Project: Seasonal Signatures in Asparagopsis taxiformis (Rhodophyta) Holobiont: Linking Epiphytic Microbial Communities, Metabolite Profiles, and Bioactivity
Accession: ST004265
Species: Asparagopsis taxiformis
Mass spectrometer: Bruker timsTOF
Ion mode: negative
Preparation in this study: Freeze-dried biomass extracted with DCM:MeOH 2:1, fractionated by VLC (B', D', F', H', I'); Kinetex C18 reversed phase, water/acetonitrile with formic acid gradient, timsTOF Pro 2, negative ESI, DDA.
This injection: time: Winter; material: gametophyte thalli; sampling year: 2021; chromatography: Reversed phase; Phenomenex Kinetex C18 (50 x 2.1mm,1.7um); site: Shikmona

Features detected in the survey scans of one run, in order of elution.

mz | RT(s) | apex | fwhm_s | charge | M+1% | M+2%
441.2277 | 437 | 2.0e3 | 16 | - | - | -
531.1604 | 439 | 1.6e3 | 8 | - | - | -
435.2753 | 440 | 2.6e3 | 6 | - | - | -
377.2343 | 440 | 1.9e3 | 12 | - | - | -
425.1945 | 440 | 1.6e3 | 16 | - | - | -
401.2344 | 441 | 2.1e3 | 18 | - | - | -
226.1893 | 441 | 2.0e3 | 8 | - | - | -
675.3581 | 443 | 2.4e3 | 5 | - | - | -
162.9605 | 443 | 2.0e3 | 29 | - | - | -
469.2820 | 443 | 1.5e3 | 12 | - | - | -
377.1562 | 445 | 3.4e3 | 5 | - | - | -
331.2283 | 445 | 2.6e3 | 13 | - | - | -
485.1570 | 446 | 4.2e3 | 8 | - | - | -
463.1747 | 446 | 4.1e3 | 8 | - | - | -
401.3061 | 446 | 3.0e3 | 6 | - | - | -
397.2030 | 446 | 2.5e3 | 8 | - | - | -
307.2283 | 446 | 2.1e3 | 9 | - | - | -
397.1594 | 446 | 2.0e3 | 9 | - | - | -
421.2036 | 446 | 2.0e3 | 6 | - | - | -
461.1960 | 446 | 1.7e3 | 6 | - | - | -
463.2919 | 447 | 2.0e3 | 7 | - | - | -
435.3116 | 447 | 1.5e3 | 5 | - | - | -
417.2654 | 448 | 3.4e3 | 8 | - | - | -
323.2594 | 448 | 1.7e3 | 7 | - | - | -
597.3287 | 450 | 3.8e3 | 9 | - | - | -
653.3017 | 450 | 3.6e3 | 6 | - | - | -
449.3277 | 451 | 2.1e3 | 5 | - | - | -
567.3179 | 452 | 3.3e3 | 10 | - | - | -
333.2463 | 452 | 2.9e3 | 26 | - | - | -
507.2974 | 452 | 2.4e3 | 6 | - | - | -
511.2892 | 452 | 2.3e3 | 7 | - | - | -
253.2181 | 452 | 2.2e3 | 12 | - | - | -
285.1867 | 454 | 2.3e3 | 6 | - | - | -
461.2910 | 454 | 1.7e3 | 5 | - | - | -
369.3012 | 456 | 3.4e3 | 9 | - | - | -
569.6223 | 456 | 3.0e3 | 11 | - | - | -
583.3174 | 456 | 2.5e3 | 7 | - | - | -
437.2911 | 456 | 2.0e3 | 10 | - | - | -
377.1694 | 457 | 1.9e3 | 5 | - | - | -
118.9270 | 457 | 1.3e3 | 10 | - | - | -
183.1026 | 458 | 3.5e3 | 6 | - | - | -
401.1496 | 458 | 1.9e3 | 5 | - | - | -
383.1752 | 458 | 1.3e3 | 9 | - | - | -
246.8982 | 458 | 1.1e3 | 8 | - | - | -
339.2539 | 461 | 3.3e3 | 6 | - | - | -
487.3433 | 461 | 1.8e3 | 6 | - | - | -
459.2668 | 462 | 4.3e3 | 6 | - | - | -
507.2365 | 462 | 3.3e3 | 6 | - | - | -
321.2433 | 462 | 3.2e3 | 15 | - | - | -
417.2102 | 462 | 1.9e3 | 6 | - | - | -
431.3012 | 464 | 2.4e3 | 11 | - | - | -
381.2049 | 465 | 3.6e3 | 7 | - | - | -
317.2127 | 465 | 3.0e3 | 6 | - | - | -
629.4967 | 465 | 2.9e3 | 7 | - | - | -
383.1773 | 465 | 2.2e3 | 25 | - | - | -
357.2060 | 465 | 1.7e3 | 6 | - | - | -
325.2745 | 468 | 2.2e3 | 8 | - | - | -
221.0670 | 468 | 1.3e3 | 14 | - | - | -
263.1653 | 469 | 3.7e3 | 5 | - | - | -
447.1376 | 471 | 4.2e3 | 8 | - | - | -
425.1550 | 471 | 1.5e3 | 7 | - | - | -
461.1328 | 471 | 1.1e3 | 7 | - | - | -
121.0296 | 473 | 4.0e3 | 12 | - | - | -
247.1706 | 473 | 3.7e3 | 6 | - | - | -
388.1556 | 475 | 2.1e3 | 7 | - | - | -
441.2618 | 476 | 3.9e3 | 10 | - | - | -
435.2422 | 476 | 1.9e3 | 9 | - | - | -
423.2427 | 476 | 1.4e3 | 7 | - | - | -
257.2279 | 478 | 3.1e3 | 6 | - | - | -
221.1543 | 478 | 1.5e3 | 21 | - | - | -
309.2053 | 479 | 3.7e3 | 8 | - | - | -
295.1895 | 479 | 3.6e3 | 8 | - | - | -
507.3144 | 479 | 2.2e3 | 8 | - | - | -
529.2968 | 481 | 3.7e3 | 11 | - | - | -
535.2865 | 481 | 2.4e3 | 8 | - | - | -
549.2813 | 481 | 2.0e3 | 8 | - | - | -
887.4829 | 481 | 1.4e3 | 7 | - | - | -
236.1056 | 481 | 1.3e3 | 21 | - | - | -
459.3150 | 482 | 3.8e3 | 7 | - | - | -
323.2596 | 482 | 3.4e3 | 11 | - | - | -
421.1493 | 482 | 1.5e3 | 25 | - | - | -
567.2763 | 484 | 4.3e3 | 7 | - | - | -
411.1400 | 484 | 3.2e3 | 5 | - | - | -
623.3195 | 484 | 2.8e3 | 6 | - | - | -
184.8636 | 484 | 1.6e3 | 22 | - | - | -
265.2177 | 488 | 3.1e3 | 12 | - | - | -
443.3014 | 489 | 2.9e3 | 10 | - | - | -
863.4628 | 489 | 2.1e3 | 4 | - | - | -
803.4440 | 489 | 1.9e3 | 4 | - | - | -
461.3641 | 489 | 1.7e3 | 6 | - | - | -
871.4890 | 491 | 3.2e3 | 8 | - | - | -
419.3164 | 491 | 2.3e3 | 5 | - | - | -
144.9647 | 491 | 1.7e3 | 74 | - | - | -
577.3596 | 491 | 1.2e3 | 6 | - | - | -
461.3300 | 492 | 2.2e3 | 6 | - | - | -
451.2058 | 492 | 2.0e3 | 6 | - | - | -
487.1842 | 493 | 3.4e3 | 9 | - | - | -
345.2072 | 493 | 3.2e3 | 5 | - | - | -
335.2595 | 493 | 2.2e3 | 6 | - | - | -
453.2044 | 493 | 2.1e3 | 5 | - | - | -
335.2238 | 494 | 2.5e3 | 24 | - | - | -
293.2096 | 494 | 2.4e3 | 9 | - | - | -
321.2063 | 494 | 2.4e3 | 6 | - | - | -
583.5131 | 496 | 4.2e3 | 12 | 1 | 47 | -
675.4320 | 496 | 4.0e3 | 6 | - | - | -
559.4217 | 496 | 2.5e3 | 9 | - | - | -
364.2858 | 496 | 2.0e3 | 6 | - | - | -
313.2387 | 498 | 3.6e3 | 6 | - | - | -
481.2996 | 498 | 2.8e3 | 10 | - | - | -
339.2360 | 499 | 1.6e3 | 22 | - | - | -
439.3216 | 501 | 2.3e3 | 6 | - | - | -
535.1706 | 502 | 3.4e3 | 8 | - | - | -
337.2387 | 502 | 3.2e3 | 7 | - | - | -
443.1417 | 502 | 2.5e3 | 53 | - | - | -
421.2597 | 502 | 2.4e3 | 9 | - | - | -
429.2470 | 504 | 3.1e3 | 67 | - | - | -
479.3050 | 504 | 1.9e3 | 6 | - | - | -
327.2543 | 504 | 1.8e3 | 10 | - | - | -
469.2373 | 504 | 1.5e3 | 25 | - | - | -
457.3174 | 505 | 4.5e3 | 8 | - | - | -
591.3529 | 505 | 4.1e3 | 5 | - | - | -
405.2694 | 506 | 3.8e3 | 5 | - | - | -
436.2813 | 506 | 3.0e3 | 9 | - | - | -
529.2931 | 506 | 2.8e3 | 11 | - | - | -
121.0294 | 506 | 2.7e3 | 15 | - | - | -
553.3382 | 506 | 2.5e3 | 9 | - | - | -
493.3153 | 506 | 2.4e3 | 8 | - | - | -
134.9732 | 506 | 1.9e3 | 39 | - | - | -
571.5128 | 507 | 3.3e3 | 5 | - | - | -
465.2243 | 507 | 1.8e3 | 52 | - | - | -
345.2832 | 507 | 1.7e3 | 68 | - | - | -
495.3153 | 507 | 1.6e3 | 10 | - | - | -
327.2727 | 507 | 1.3e3 | 17 | - | - | -
325.2755 | 509 | 4.3e3 | 21 | - | - | -
343.2677 | 509 | 3.7e3 | 42 | - | - | -
475.3440 | 509 | 1.8e3 | 8 | - | - | -
511.3288 | 509 | 1.7e3 | 17 | - | - | -
172.8431 | 510 | 1.5e3 | 105 | - | - | -
801.4460 | 511 | 2.2e3 | 17 | - | - | -
607.4219 | 511 | 1.6e3 | 20 | - | - | -
347.2207 | 513 | 2.2e3 | 8 | - | - | -
507.3138 | 513 | 1.8e3 | 17 | - | - | -
363.2903 | 514 | 2.4e3 | 6 | - | - | -
341.2099 | 517 | 1.8e3 | 13 | - | - | -
387.2754 | 518 | 4.3e3 | 7 | - | - | -
631.5119 | 518 | 3.5e3 | 20 | 1 | 47 | -
319.2266 | 518 | 2.0e3 | 9 | - | - | -
154.9474 | 518 | 1.7e3 | 58 | - | - | -
308.1982 | 518 | 1.4e3 | 14 | - | - | -
487.1917 | 518 | 1.4e3 | 20 | - | - | -
473.3309 | 520 | 4.2e3 | 7 | - | - | -
779.4606 | 520 | 2.6e3 | 10 | - | - | -
781.4757 | 520 | 1.9e3 | 24 | - | - | -
337.2752 | 522 | 2.9e3 | 9 | - | - | -
365.2180 | 524 | 2.9e3 | 29 | - | - | -
361.2752 | 524 | 2.5e3 | 18 | - | - | -
815.4596 | 524 | 1.6e3 | 9 | - | - | -
127.0015 | 524 | 1.2e3 | 11 | - | - | -
907.3735 | 526 | 3.2e3 | 7 | - | - | -
517.2911 | 526 | 1.4e3 | 32 | - | - | -
667.4436 | 528 | 3.8e3 | 7 | - | - | -
463.3432 | 528 | 2.3e3 | 11 | - | - | -
522.3836 | 528 | 2.2e3 | 13 | - | - | -
484.3465 | 528 | 2.0e3 | 7 | - | - | -
653.4271 | 528 | 1.6e3 | 11 | - | - | -
435.2958 | 528 | 1.5e3 | 16 | - | - | -
623.4146 | 530 | 2.0e3 | 26 | - | - | -
534.3809 | 530 | 1.7e3 | 19 | - | - | -
476.2754 | 530 | 1.6e3 | 47 | - | - | -
641.3906 | 531 | 4.3e3 | 11 | - | - | -
672.2927 | 531 | 3.8e3 | 26 | 1 | 31 | -
414.3227 | 531 | 2.6e3 | 9 | - | - | -
172.9581 | 531 | 1.6e3 | 51 | - | - | -
677.3674 | 533 | 3.5e3 | 7 | - | - | -
521.2199 | 533 | 1.8e3 | 50 | - | - | -
496.2813 | 533 | 1.7e3 | 40 | - | - | -
451.3246 | 535 | 4.4e3 | 11 | - | - | -
411.2586 | 535 | 2.3e3 | 54 | - | - | -
525.2115 | 535 | 1.6e3 | 28 | - | - | -
658.2773 | 537 | 4.2e3 | 27 | - | - | -
897.8113 | 537 | 3.8e3 | 7 | - | - | -
411.1697 | 537 | 3.8e3 | 24 | - | - | -
439.1722 | 537 | 3.3e3 | 7 | - | - | -
559.4729 | 537 | 2.5e3 | 15 | - | - | -
237.9162 | 537 | 2.3e3 | 34 | - | - | -
547.4310 | 537 | 2.2e3 | 29 | - | - | -
475.3276 | 537 | 2.2e3 | 9 | - | - | -
937.4157 | 537 | 1.7e3 | 17 | - | - | -
523.2171 | 537 | 1.5e3 | 22 | - | - | -
668.3174 | 537 | 1.2e3 | 24 | - | - | -
293.2490 | 539 | 2.5e3 | 19 | - | - | -
176.9496 | 539 | 2.0e3 | 43 | - | - | -
425.1863 | 542 | 2.4e3 | 60 | - | - | -
702.3305 | 542 | 1.8e3 | 45 | - | - | -
783.4694 | 544 | 2.3e3 | 15 | - | - | -
599.2317 | 544 | 1.7e3 | 39 | - | - | -
899.5164 | 544 | 1.4e3 | 7 | - | - | -
447.2374 | 546 | 4.0e3 | 52 | - | - | -
861.4825 | 546 | 3.6e3 | 7 | - | - | -
555.2244 | 546 | 3.5e3 | 47 | 1 | 48 | 60
